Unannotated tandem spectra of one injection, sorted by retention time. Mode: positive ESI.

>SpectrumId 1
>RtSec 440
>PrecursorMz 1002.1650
Peak m/z|Height
287.0143|178
316.0299|175
324.0127|157
330.0574|171
348.0649|175
359.0146|161
366.0359|168
375.8329|161
377.3803|198
378.0343|233
383.0255|161
507.0615|181
666.0181|168
680.0864|222
681.0864|999
681.1393|325
682.0927|393
683.1084|202
775.0309|161
822.4570|164
908.4638|164
943.9838|215
END

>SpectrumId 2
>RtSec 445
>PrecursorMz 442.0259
Peak m/z|Height
186.8630|297
214.9808|292
220.0189|297
240.0073|356
245.9971|324
247.9658|373
251.9963|362
256.0306|497
286.2299|308
288.0196|486
302.0559|378
341.0504|394
342.4249|313
343.0507|367
344.0218|302
360.0152|421
363.9739|302
387.9930|524
388.0248|313
405.9955|999
415.0707|324
424.0119|432
END

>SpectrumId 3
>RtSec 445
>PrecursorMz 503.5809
Peak m/z|Height
167.9977|479
194.0397|378
212.0528|254
258.0599|281
281.9935|210
286.0513|322
298.0244|213
304.0646|292
305.0826|326
316.0403|318
322.0732|999
341.0513|404
341.2374|206
342.0092|206
348.0673|329
352.0363|236
360.0164|225
370.0510|213
378.0352|303
402.4954|225
414.9897|243
441.4740|228
END

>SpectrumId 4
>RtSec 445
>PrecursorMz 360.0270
Peak m/z|Height
98.9780|166
130.0471|256
142.0114|199
172.0085|196
191.0037|202
195.0066|166
195.9990|193
199.0199|176
209.0311|202
216.9913|179
219.0112|183
229.0305|249
254.1440|166
303.1904|166
311.9572|222
322.3075|219
329.9237|183
332.8521|209
335.9465|199
337.0444|189
343.0616|186
360.0245|999
END

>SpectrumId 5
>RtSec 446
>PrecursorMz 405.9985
Peak m/z|Height
137.0451|373
192.0135|259
198.0029|249
204.0928|298
253.0452|259
274.0396|338
280.0733|244
294.9581|249
314.9567|288
318.0450|259
327.0765|268
333.0546|244
338.8832|303
341.0475|581
345.0016|263
352.0377|278
360.0196|999
362.0136|388
378.0308|751
379.0265|249
381.0316|283
395.9952|259
END

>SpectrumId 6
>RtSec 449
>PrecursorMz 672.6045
Peak m/z|Height
59.9749|441
130.0473|397
136.0656|353
137.0453|654
194.0552|529
308.8324|419
327.0732|492
332.0255|367
349.0656|661
366.0317|536
383.0410|433
434.0020|397
473.0060|404
479.9802|375
485.1531|367
512.0561|999
512.0828|426
513.0764|617
514.0892|463
516.9877|367
593.9772|573
633.2463|404
END

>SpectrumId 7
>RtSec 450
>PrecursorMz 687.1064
Peak m/z|Height
231.9355|462
294.0333|394
311.0342|447
316.0269|379
319.0209|447
348.0652|719
349.0466|379
366.0406|999
368.0397|379
375.1469|439
466.1118|371
482.0352|416
505.9879|416
523.0411|741
524.0488|462
529.0338|371
531.5706|431
552.0322|394
558.5219|386
568.9984|416
590.9974|439
667.0858|401
END

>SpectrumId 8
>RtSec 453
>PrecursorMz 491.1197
Peak m/z|Height
121.9923|324
124.0168|389
137.0475|629
148.0568|999
159.0505|370
186.0058|331
246.0656|324
254.0280|460
258.0636|370
276.0590|668
286.0785|422
297.0346|344
304.0650|707
305.0910|422
316.0386|616
322.0799|344
341.0280|331
362.0605|344
378.0261|525
383.9171|363
384.4745|344
391.3319|448
END

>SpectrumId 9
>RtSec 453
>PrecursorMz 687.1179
Peak m/z|Height
71.0142|389
137.0392|305
148.0621|370
262.0406|324
288.0089|298
323.0970|370
324.0233|266
327.0765|344
328.0050|415
348.0443|603
366.0366|999
381.1132|305
404.0007|279
414.0705|357
480.0074|331
487.9251|324
516.0116|266
528.0327|266
531.0386|292
592.0566|331
644.0239|272
685.1083|331
END

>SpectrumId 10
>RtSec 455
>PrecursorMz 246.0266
Peak m/z|Height
87.1130|432
98.9760|283
113.0355|999
114.0332|326
115.0825|319
117.9371|354
122.9737|376
138.0653|305
160.0225|369
163.9731|276
176.9859|298
180.0118|326
184.9758|361
188.0172|319
191.1411|312
203.0564|694
204.9231|354
209.0110|298
209.9359|453
212.9273|347
228.9983|354
229.0314|347
END

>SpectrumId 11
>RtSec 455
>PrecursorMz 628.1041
Peak m/z|Height
130.0493|265
145.0583|250
148.0600|531
149.0587|276
240.0238|250
241.0786|281
269.0963|448
277.0334|276
304.0597|276
305.1004|432
306.0975|245
322.0791|395
327.0821|999
329.0358|260
374.9351|270
390.0703|255
484.9954|291
522.0640|265
538.3960|255
541.5287|255
596.9243|270
628.1027|370
END

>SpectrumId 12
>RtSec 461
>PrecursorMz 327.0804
Peak m/z|Height
119.8886|126
130.0498|109
153.0396|114
159.0079|107
166.0549|99
195.0592|116
195.9127|107
198.0324|186
200.9461|105
214.9953|101
235.0065|118
255.9287|107
265.9662|157
269.9274|114
276.0083|107
285.0536|103
304.9518|101
305.0629|134
305.9631|99
306.0014|103
307.0528|99
327.0804|999
END

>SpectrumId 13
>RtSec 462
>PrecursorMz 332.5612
Peak m/z|Height
102.0580|788
113.0353|536
130.0526|568
137.0509|946
148.0689|578
153.0459|631
157.8790|547
167.0274|578
168.0028|999
181.0287|610
186.0158|968
223.0554|547
253.0547|610
254.0457|547
255.1340|673
256.0750|547
272.0321|631
272.9643|557
288.9748|589
290.9116|620
304.0392|599
307.8687|589
END

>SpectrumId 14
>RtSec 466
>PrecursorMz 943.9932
Peak m/z|Height
136.0562|267
168.0001|260
269.0784|281
291.0710|274
291.1216|310
343.0466|267
497.9239|267
520.0209|295
550.5051|366
597.1666|267
626.1751|281
642.2645|274
699.9348|310
729.9144|317
730.0433|324
735.1024|422
740.5361|366
742.9894|345
757.9366|310
772.4634|310
941.2617|267
943.9808|999
END

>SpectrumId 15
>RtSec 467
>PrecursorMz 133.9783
Peak m/z|Height
81.0979|281
88.9525|287
97.9539|350
106.9608|293
110.0365|187
113.9631|231
115.9723|593
117.9349|244
119.0341|325
124.9726|331
125.0196|112
125.1486|162
132.1007|212
133.9782|999
END

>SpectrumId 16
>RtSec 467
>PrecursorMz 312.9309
Peak m/z|Height
125.9239|333
137.0468|999
138.0466|355
153.0469|437
170.0243|377
182.0450|370
204.0119|400
207.0720|377
211.0280|400
216.9414|377
229.0404|333
230.0255|348
232.9358|385
254.0188|326
258.8984|333
268.8176|318
270.0195|318
272.0123|348
276.9040|592
276.9670|540
292.9949|348
294.9211|836
END

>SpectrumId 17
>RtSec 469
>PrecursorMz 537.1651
Peak m/z|Height
137.0412|999
138.0482|187
175.0179|232
186.0130|249
195.0119|187
269.0883|377
270.0841|220
291.0946|240
292.0827|232
323.0825|207
341.0535|253
371.9454|240
378.0451|228
395.9871|207
419.4612|191
432.4840|211
436.5075|220
442.7949|187
498.5011|195
522.0046|232
526.9592|211
529.0519|245
END

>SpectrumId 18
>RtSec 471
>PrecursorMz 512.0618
Peak m/z|Height
51.9316|299
130.0269|360
148.0602|523
166.0216|408
184.0225|306
204.0162|285
212.0491|340
216.9650|320
231.0280|320
231.0492|360
236.0266|279
240.0424|292
257.0179|299
270.0240|360
291.0745|320
352.0214|299
360.0257|979
378.0376|999
379.0277|285
381.0085|306
390.0272|292
442.9836|326
END

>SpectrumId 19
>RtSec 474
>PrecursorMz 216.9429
Peak m/z|Height
94.0421|508
127.0131|500
128.9861|467
135.0817|467
140.9873|426
145.0967|475
146.9999|540
149.0199|573
152.0500|426
154.0203|532
156.0555|500
156.9760|475
163.0271|868
172.0311|475
174.9910|688
181.0263|540
187.0996|450
190.0368|500
191.9386|532
193.0022|516
198.0030|860
211.0145|999
END

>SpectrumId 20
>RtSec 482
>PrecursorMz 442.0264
Peak m/z|Height
137.0461|495
139.0462|408
153.0398|443
159.0254|652
178.0538|408
187.0453|547
221.0006|434
231.9843|443
232.9787|495
237.7529|452
242.0493|434
258.9439|478
291.0598|478
324.9443|443
326.4048|504
343.0410|591
360.9154|530
362.0577|426
363.0264|452
405.9971|886
424.0208|999
436.9736|582
END

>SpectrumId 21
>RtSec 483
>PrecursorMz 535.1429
Peak m/z|Height
135.0032|160
137.0471|762
138.0468|166
159.0273|999
212.0348|140
228.0067|176
236.0298|146
270.0191|153
290.0375|143
291.0695|596
292.0735|163
307.0461|166
313.3816|143
333.8509|160
355.0126|170
387.0330|160
402.9546|150
427.0956|156
439.0294|176
446.0401|146
459.5586|170
478.9280|146
END

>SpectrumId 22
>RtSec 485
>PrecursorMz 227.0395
Peak m/z|Height
111.0086|398
115.0206|382
125.9865|366
143.9659|560
150.9790|658
153.0392|447
157.9890|374
158.0171|414
158.9953|999
162.9401|593
166.9569|544
169.0224|374
170.0114|366
174.9825|609
175.1206|406
179.0181|366
184.9672|723
186.9746|390
190.0266|398
195.9406|430
196.0435|422
210.9867|593
END

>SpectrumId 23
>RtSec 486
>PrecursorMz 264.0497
Peak m/z|Height
105.9248|610
123.0509|714
132.1034|999
133.0509|739
133.0967|649
147.0166|610
156.8886|688
173.0610|804
177.9554|623
179.9958|779
181.9485|843
182.0451|688
191.9198|597
207.0292|623
219.0112|779
226.9188|765
238.9775|597
239.9313|636
241.0106|597
243.9646|675
244.9331|921
262.1668|623
END

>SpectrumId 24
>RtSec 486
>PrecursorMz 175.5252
Peak m/z|Height
59.0911|341
77.8786|364
77.8961|465
98.9780|403
116.9319|550
120.0345|395
127.0152|410
132.0231|465
133.9837|356
134.9888|387
138.0209|418
138.9606|596
152.9633|356
153.0410|573
154.9668|364
155.0410|349
156.9633|999
158.9376|426
158.9729|674
168.9913|619
169.0327|364
172.0328|380
END

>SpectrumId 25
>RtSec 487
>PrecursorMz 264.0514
Peak m/z|Height
130.0517|420
132.1014|999
154.8306|504
169.9873|453
172.0083|462
173.0007|420
174.9942|520
185.0163|453
193.0204|403
194.0467|395
198.9272|655
199.0085|395
207.0233|504
207.9858|756
208.0317|445
220.9664|437
226.9317|529
244.9310|747
246.9021|613
246.9767|420
251.0027|437
262.1789|479
END

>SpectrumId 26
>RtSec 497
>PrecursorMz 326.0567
Peak m/z|Height
136.9322|160
139.0133|152
150.9789|216
151.8612|143
164.0241|143
168.0029|149
168.9947|152
170.0452|143
194.0331|149
210.0329|143
214.9993|143
219.0374|255
232.0295|146
247.0336|143
264.0473|166
288.0731|143
301.0374|202
312.0499|146
317.0439|227
319.0339|196
324.0843|146
326.0570|999
END

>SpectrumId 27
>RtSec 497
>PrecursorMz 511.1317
Peak m/z|Height
105.0406|101
133.0464|92
135.0146|106
159.0205|86
169.9882|101
188.1509|90
194.8844|90
208.0262|95
217.0588|108
228.9654|119
257.0298|88
264.0511|88
267.0587|999
268.0596|149
270.0614|105
286.9942|90
300.9958|86
326.0548|114
459.5626|123
461.0387|88
481.9962|92
482.4984|92
END

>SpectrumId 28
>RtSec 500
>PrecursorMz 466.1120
Peak m/z|Height
113.0299|785
142.0303|452
155.0161|589
162.0157|521
170.0269|444
182.0789|444
183.0444|444
184.9758|461
216.0333|615
267.0612|495
274.9323|512
323.9551|470
335.0612|956
337.0713|999
339.0405|452
354.0365|487
355.0270|504
390.9817|461
398.0791|452
398.4879|504
463.9975|470
466.1129|640
END

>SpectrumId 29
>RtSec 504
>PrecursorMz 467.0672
Peak m/z|Height
46.9146|284
113.0341|539
137.0402|255
144.0160|240
163.0222|284
216.0357|284
234.0451|274
287.0547|294
300.0182|269
300.0278|328
307.0842|269
322.0818|700
323.0184|245
332.0582|250
335.1671|250
337.0656|353
345.0268|999
354.0201|279
377.0868|255
409.0323|269
414.1071|343
428.4607|250
END

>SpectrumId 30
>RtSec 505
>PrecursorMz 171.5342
Peak m/z|Height
103.0347|199
106.9938|220
110.0074|314
111.0422|267
113.0290|272
115.9716|261
116.9302|256
119.0388|350
124.9715|267
125.0064|246
125.9865|241
129.9635|282
134.9410|408
142.0174|235
147.9852|188
150.9836|999
152.9517|319
153.0200|188
160.0200|617
162.0157|267
168.9955|403
169.0275|256
END

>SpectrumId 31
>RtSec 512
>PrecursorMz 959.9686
Peak m/z|Height
113.0331|230
137.0497|246
208.0718|204
327.0475|219
355.0774|319
468.9146|265
538.1232|188
596.6128|165
613.1592|300
614.1490|269
615.1627|188
644.1203|242
663.5888|188
681.5757|169
691.0723|184
712.6016|173
713.5573|177
715.5240|177
721.1626|169
748.9689|204
837.1769|192
959.9604|999
END

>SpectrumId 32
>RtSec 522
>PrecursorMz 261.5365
Peak m/z|Height
70.8886|729
82.8858|580
128.9928|675
135.0608|648
143.9420|661
156.9892|702
181.0378|756
184.0009|675
192.9975|635
198.9246|702
200.9518|999
209.9867|648
219.9569|797
221.0270|756
225.9603|756
226.9197|607
227.0289|851
231.9265|621
233.0362|878
235.9532|621
241.0477|594
244.9393|729
END

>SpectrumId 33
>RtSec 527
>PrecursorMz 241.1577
Peak m/z|Height
119.9169|350
133.0395|357
137.0555|314
146.0131|335
156.9821|564
163.0197|357
167.0146|385
167.9930|385
170.9955|371
174.9918|492
177.0230|321
182.9908|314
193.0013|328
194.0386|371
203.0119|400
210.9560|442
210.9877|350
225.0675|435
232.0083|442
236.8154|364
238.0226|350
241.1544|999
END

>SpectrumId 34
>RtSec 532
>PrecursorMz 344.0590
Peak m/z|Height
113.0396|153
137.0477|246
150.9730|170
170.0393|316
201.0364|143
210.9820|146
215.0248|243
234.9494|240
238.9837|156
244.9368|210
247.0175|270
250.9588|160
256.9031|146
256.9987|153
257.9016|153
273.0103|163
277.9311|176
285.9138|183
288.3499|150
305.8797|173
310.9221|163
344.0560|999
END

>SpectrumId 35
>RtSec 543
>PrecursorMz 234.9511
Peak m/z|Height
104.9528|407
112.9824|389
130.0449|389
134.0365|575
137.0466|539
156.0254|407
161.0275|433
167.0221|539
168.9990|469
174.9919|645
184.9811|398
186.9823|442
187.9870|389
188.1261|477
190.0264|999
191.9775|424
198.9246|955
202.1061|477
209.9518|407
216.9361|619
217.0145|460
234.9512|919
END

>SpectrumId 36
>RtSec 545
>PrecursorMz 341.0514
Peak m/z|Height
137.0640|597
152.0548|700
169.0276|636
170.0370|830
174.9917|688
190.9872|675
215.0117|999
220.9785|765
221.9580|739
230.9434|610
238.9834|649
245.0404|636
247.0478|623
260.9282|636
261.0566|765
265.0201|661
279.9004|636
284.0340|843
298.0122|726
308.9303|843
311.2693|947
322.9148|649
END

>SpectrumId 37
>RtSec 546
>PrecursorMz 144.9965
Peak m/z|Height
98.9860|330
106.9630|321
107.9565|391
112.9889|348
115.9718|434
116.9330|417
120.0063|356
121.9923|443
124.0104|513
124.9719|860
125.0175|582
126.9683|356
126.9840|460
128.9861|434
131.0006|434
133.0143|452
133.9789|947
134.9384|999
135.9919|391
138.0023|513
142.9815|878
144.9985|443
END

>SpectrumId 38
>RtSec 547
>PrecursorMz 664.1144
Peak m/z|Height
124.0080|286
138.0467|311
170.0400|305
215.0162|518
263.0621|414
297.0382|323
298.0466|268
343.0456|317
344.0569|999
361.0496|341
378.0244|299
445.4814|347
482.0268|268
501.0132|268
504.1113|280
543.0247|317
543.9998|323
544.9911|274
547.6636|305
551.4393|335
552.4998|286
557.0053|408
END

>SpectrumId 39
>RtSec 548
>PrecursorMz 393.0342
Peak m/z|Height
49.9477|260
128.9815|216
156.9775|779
157.9847|233
159.9823|216
174.9899|563
193.0017|326
197.0891|216
244.7543|242
259.1358|216
269.9896|229
275.0082|999
276.0059|431
276.9077|233
293.0195|634
300.0169|238
308.9688|290
312.9224|348
333.0515|392
333.9451|224
358.9122|594
377.9308|282
END

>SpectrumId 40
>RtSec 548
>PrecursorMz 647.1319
Peak m/z|Height
152.0377|690
170.0491|342
195.9963|296
198.0338|309
240.0209|348
245.0561|296
315.0557|302
325.0310|296
327.0798|999
328.0664|361
347.0288|296
394.9357|335
399.2349|322
410.0062|289
471.9775|315
478.4753|394
484.1158|315
517.5443|335
528.5175|434
529.4230|368
540.9785|302
550.9445|335
END

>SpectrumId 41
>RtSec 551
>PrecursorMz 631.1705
Peak m/z|Height
138.0350|98
180.0225|92
193.0013|94
212.0607|102
223.0555|90
239.0883|121
258.0901|111
327.0786|999
328.0815|144
368.9987|100
432.9754|98
444.0472|105
470.0354|102
478.0298|88
496.9710|105
515.9904|94
520.4071|102
532.9426|92
537.5383|88
558.0147|111
573.5660|94
582.0549|94
END

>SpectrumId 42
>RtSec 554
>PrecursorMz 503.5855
Peak m/z|Height
137.0487|491
148.0851|535
152.0539|456
220.9994|403
258.0616|719
281.0495|430
285.9880|403
286.9876|552
304.0219|464
305.1119|403
334.9563|456
354.0354|464
360.0088|447
361.0245|727
407.0323|570
425.0499|999
426.9518|456
447.0780|482
450.8616|421
477.9929|500
479.5418|491
503.5854|771
END

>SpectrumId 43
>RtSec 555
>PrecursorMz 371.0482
Peak m/z|Height
102.0601|300
138.0397|319
174.9865|282
193.9943|294
221.0495|331
290.9456|282
303.9734|288
310.0322|288
313.3356|306
319.0815|313
324.0701|300
329.0648|405
331.0191|349
331.7068|331
339.0773|325
341.0538|349
342.9402|294
343.0360|306
354.8764|999
354.9299|398
355.8959|521
361.6710|313
END

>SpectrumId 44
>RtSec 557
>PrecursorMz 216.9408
Peak m/z|Height
64.9686|358
80.9117|263
115.0354|279
123.0256|725
136.0167|268
143.9633|268
149.0298|373
150.0202|300
153.9312|279
155.9931|321
158.0277|562
159.0327|352
160.0248|279
163.0283|510
167.0331|794
169.0276|610
170.9589|273
172.0263|589
174.9930|757
181.0308|520
190.0339|999
192.9976|731
END

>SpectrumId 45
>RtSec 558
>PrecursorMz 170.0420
Peak m/z|Height
90.9250|327
107.9956|395
109.9634|210
110.9708|470
116.9297|688
124.9729|437
126.9725|319
130.0063|185
133.0226|428
133.9803|403
134.9373|999
135.9912|395
139.9995|420
144.9956|453
146.9948|269
150.0360|462
151.1047|369
152.9537|336
154.9691|277
158.0238|411
163.9678|395
END

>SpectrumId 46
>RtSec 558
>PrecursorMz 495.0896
Peak m/z|Height
53.0191|504
137.0437|442
148.0650|999
152.0620|486
157.9713|460
194.0452|752
205.9889|469
276.0685|610
304.0007|495
304.0634|822
322.0671|637
324.0695|469
343.0491|831
344.0453|521
360.0349|477
361.0701|477
370.0628|486
387.9990|637
389.9912|442
420.5164|433
448.9963|442
492.0267|469
END

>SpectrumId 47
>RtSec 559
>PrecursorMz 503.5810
Peak m/z|Height
134.0273|324
156.0428|377
224.0303|364
268.0063|364
277.9904|443
304.0624|423
305.0660|351
305.0982|483
320.7383|337
322.0726|596
333.0585|404
343.0458|390
344.0868|384
352.0245|357
361.0219|490
390.0266|370
396.9252|331
410.9442|344
411.6942|357
425.0372|999
426.0474|450
447.5101|337
END

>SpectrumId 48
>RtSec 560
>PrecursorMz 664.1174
Peak m/z|Height
152.0546|111
170.0449|225
215.0157|122
228.7876|115
235.9883|109
271.9991|118
281.0398|206
298.0238|115
302.0226|155
316.0279|122
320.0337|107
326.0188|111
343.0471|231
344.0604|999
345.0596|174
361.0493|243
429.0819|124
490.1453|105
504.0905|115
504.5775|162
647.1504|145
664.1155|399
END

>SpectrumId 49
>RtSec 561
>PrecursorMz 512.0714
Peak m/z|Height
45.9728|816
138.0558|760
148.0582|830
152.0571|619
167.1661|633
168.0207|675
214.0602|999
228.0813|718
274.0295|718
277.9904|647
304.0720|760
339.0403|689
341.9904|746
344.0122|633
355.0119|689
358.9981|718
367.9828|675
405.4084|647
410.0298|802
434.9964|661
443.9922|633
455.3006|675
END

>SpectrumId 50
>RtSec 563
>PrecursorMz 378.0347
Peak m/z|Height
62.0171|570
166.0115|485
171.0191|485
212.0245|551
212.0551|485
216.9828|551
223.8791|523
242.0462|495
254.0429|532
261.0409|485
283.0466|560
299.0536|523
310.9225|485
312.0420|588
319.0818|523
329.0579|831
336.0053|579
352.0329|607
354.8778|747
360.0204|999
361.0233|747
369.8857|542
END

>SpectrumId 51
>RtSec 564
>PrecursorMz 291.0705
Peak m/z|Height
124.9820|210
128.9861|143
148.0626|182
152.0083|146
156.1027|153
158.0041|150
159.0284|999
160.0330|225
168.9269|175
168.9812|157
186.1163|146
190.0352|214
222.9843|271
223.0407|146
227.0048|196
229.9112|153
244.9962|200
246.0096|161
255.1024|171
276.1572|157
289.1001|185
291.0726|581
END

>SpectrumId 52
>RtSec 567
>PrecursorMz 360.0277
Peak m/z|Height
112.8408|121
130.0471|121
137.0449|245
142.0190|199
152.0554|264
163.9832|141
186.0198|167
196.0434|131
211.0656|119
222.0201|119
229.1156|131
253.0830|153
272.0516|129
291.0165|143
305.9969|148
310.0319|141
315.0182|204
333.0587|136
336.0447|124
342.9767|131
343.7947|126
360.0257|999
END

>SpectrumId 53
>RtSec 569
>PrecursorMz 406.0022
Peak m/z|Height
126.0064|170
152.0865|164
158.0113|161
170.0104|209
184.0114|149
186.0083|194
191.0144|215
214.0263|179
218.0116|164
287.0274|164
299.8752|152
308.0183|203
317.0702|191
323.9944|161
324.0718|167
341.0486|173
360.0282|999
361.0201|242
370.9870|152
378.0309|686
379.0329|158
387.9833|164
END

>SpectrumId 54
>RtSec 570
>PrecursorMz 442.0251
Peak m/z|Height
137.0438|185
152.0604|181
212.0507|207
214.0545|175
221.9489|178
221.9999|458
226.1037|216
249.9959|382
259.0363|191
282.0139|178
316.0054|337
335.9957|239
341.0451|401
343.9994|235
346.0378|232
360.0050|197
380.6551|194
405.9992|999
406.0655|181
407.0085|207
424.0160|290
442.0232|175
END

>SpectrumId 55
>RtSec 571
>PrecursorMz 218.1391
Peak m/z|Height
69.9940|591
97.9874|510
110.0055|520
115.0058|530
120.0062|500
122.9686|683
137.0182|601
137.0462|703
138.0186|510
144.1070|500
148.9761|510
157.0581|642
158.9980|550
159.0616|744
167.0345|989
167.9959|775
178.9090|612
181.0378|642
184.9777|612
189.0192|520
212.9505|530
218.1366|999
END

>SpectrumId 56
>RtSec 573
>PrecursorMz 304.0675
Peak m/z|Height
59.9103|225
130.0492|583
130.0678|425
137.0451|397
138.0147|249
140.9826|225
148.0593|999
149.0660|239
157.0634|258
158.0389|320
174.0802|225
194.0484|244
195.0705|268
212.0587|397
222.0351|258
223.0734|225
230.0620|258
236.9961|291
241.0880|416
245.0406|311
258.0626|445
295.9803|244
END

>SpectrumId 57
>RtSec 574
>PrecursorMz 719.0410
Peak m/z|Height
137.0462|306
152.0499|336
170.0452|306
254.0648|395
258.0549|320
269.1015|373
292.0897|365
304.0782|485
343.1391|358
385.9693|343
392.9819|365
442.9835|328
494.5270|492
498.9722|306
552.5464|410
589.0028|350
599.1418|320
640.0699|418
663.9123|320
676.1029|350
704.5516|306
719.0507|999
END

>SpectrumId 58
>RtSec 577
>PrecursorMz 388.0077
Peak m/z|Height
112.0439|456
130.0428|552
132.9868|421
149.0199|508
158.0391|421
172.0216|464
174.0461|517
193.9445|508
214.0510|421
281.9435|464
300.0284|938
300.9476|482
309.0947|421
341.0533|841
342.0585|570
354.8738|622
355.8859|561
360.0212|999
361.0587|508
368.0099|508
377.0251|447
379.0148|464
END

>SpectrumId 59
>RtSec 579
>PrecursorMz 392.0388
Peak m/z|Height
140.0446|163
186.0080|140
192.7972|129
194.0555|129
216.0038|158
230.0370|140
238.0323|132
282.0172|160
324.9301|129
327.0303|132
328.0100|181
328.0344|215
332.0477|129
341.0507|999
345.0453|160
357.9524|153
358.9802|129
360.0086|272
362.0184|132
374.0318|212
389.0387|137
392.0363|212
END

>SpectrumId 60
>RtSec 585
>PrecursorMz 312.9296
Peak m/z|Height
114.1057|393
130.0566|495
137.0462|999
140.0776|470
158.9254|401
168.0006|401
172.9855|410
177.0075|401
187.0183|444
194.0140|410
239.9966|435
255.0202|410
258.9008|632
264.9688|427
266.9015|393
273.9941|401
274.0369|555
276.0419|478
276.9135|615
282.8929|521
294.9194|802
296.9137|444
END

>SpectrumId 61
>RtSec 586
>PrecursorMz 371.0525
Peak m/z|Height
112.0503|382
135.0933|439
137.1674|382
159.0230|641
176.9411|390
213.9762|520
216.9710|447
220.9960|625
226.9779|439
242.9596|439
296.9218|382
299.8930|382
304.9000|390
318.8578|812
322.9971|487
328.8810|430
329.9023|447
346.8770|447
349.3479|422
354.8943|999
356.8861|430
359.2399|422
END

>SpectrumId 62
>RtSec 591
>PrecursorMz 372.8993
Peak m/z|Height
73.9582|482
130.8446|490
169.0356|473
191.0149|526
237.0482|500
250.0149|535
256.0594|598
270.0044|446
278.9500|482
291.0695|464
291.1188|535
297.0521|473
299.9069|473
313.9310|473
318.8524|865
329.8879|455
352.9139|490
354.8810|999
354.9527|526
355.8803|767
356.8896|589
371.0032|455
END

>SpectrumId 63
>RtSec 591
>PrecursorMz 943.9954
Peak m/z|Height
75.9014|96
160.1007|79
291.0673|206
584.9518|79
691.4294|118
729.4648|232
739.0666|70
752.6484|105
769.0645|114
792.7690|158
838.6812|118
842.9941|171
849.4728|237
852.8840|162
857.1459|153
943.9921|999
END

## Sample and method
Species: Mus musculus
Acquired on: maXis
Study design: Mass spectrometry of mouse samples from a maternal immune stimulation model of autism. Samples cover feces, intestine, cecum, brain and serum, plus plant feed and control runs.
Material: brain
Data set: Autism MIA mouse model 20140808
Tags: proteomics
